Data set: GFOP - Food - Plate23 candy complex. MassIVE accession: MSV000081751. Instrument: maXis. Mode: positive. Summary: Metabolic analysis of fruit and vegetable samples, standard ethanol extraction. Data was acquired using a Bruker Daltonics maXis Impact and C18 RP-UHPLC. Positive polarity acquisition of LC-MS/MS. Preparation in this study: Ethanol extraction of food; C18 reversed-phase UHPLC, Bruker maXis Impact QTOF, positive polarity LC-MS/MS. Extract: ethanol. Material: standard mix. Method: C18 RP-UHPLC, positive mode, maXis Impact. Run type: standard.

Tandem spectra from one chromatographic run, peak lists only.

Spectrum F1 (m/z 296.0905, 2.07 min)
strong (>30%): 296.0917
medium (5-30%): 200.0697 236.0721 237.0729 268.0605
weak (<5%): 168.0833

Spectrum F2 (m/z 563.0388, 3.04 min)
strong (>30%): 293.0140
medium (5-30%): 279.0909 294.0168 295.0123 345.0060 363.0109
weak (<5%): 156.0122 271.0276 311.0234

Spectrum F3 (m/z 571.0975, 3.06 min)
strong (>30%): 301.0732
medium (5-30%): 293.0150 302.0768 303.0738

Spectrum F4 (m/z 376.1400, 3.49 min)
strong (>30%): 198.0918 226.0871
medium (5-30%): 199.0937 214.0882 228.0989 254.0810 300.1239
weak (<5%): 227.0890

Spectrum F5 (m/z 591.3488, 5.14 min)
strong (>30%): 278.1912
medium (5-30%): 233.1318 279.1935
weak (<5%): 350.1002

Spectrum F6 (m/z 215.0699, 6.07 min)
strong (>30%): 184.1126 212.1065
medium (5-30%): 56.9659 103.0068 162.0910 185.1213 188.1037 190.0868 196.1130 213.1108

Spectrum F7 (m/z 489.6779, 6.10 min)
strong (>30%): 268.0968 328.1020 333.1133 342.1171
medium (5-30%): 269.1011 314.0864 319.0980 343.1195 388.1073 489.6767

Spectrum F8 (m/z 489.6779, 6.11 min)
strong (>30%): 268.0959 314.0860 328.1023 333.1125 342.1176
medium (5-30%): 276.0897 319.0969 341.1076 343.1261 388.1101

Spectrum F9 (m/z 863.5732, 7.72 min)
strong (>30%): 603.5345 604.5370
medium (5-30%): 247.2428 265.2540 283.0186 339.2899 605.5388 860.5289
weak (<5%): 135.1232 806.5703

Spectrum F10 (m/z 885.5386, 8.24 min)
strong (>30%): 283.0198
medium (5-30%): 284.0224 603.5336 604.5359 885.5455
weak (<5%): 265.2439 605.5386 625.5208 626.5217 882.5193

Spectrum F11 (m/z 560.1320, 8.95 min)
strong (>30%): 560.1354
medium (5-30%): 224.0691 225.0588 299.0657 301.0572 302.0475 357.0669 358.0691
weak (<5%): 356.0729 359.0682

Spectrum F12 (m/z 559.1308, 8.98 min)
strong (>30%): 559.1348
medium (5-30%): 223.0629 225.0494 227.0399 285.0112 287.0031 299.0408 301.0579 357.0663 373.0970
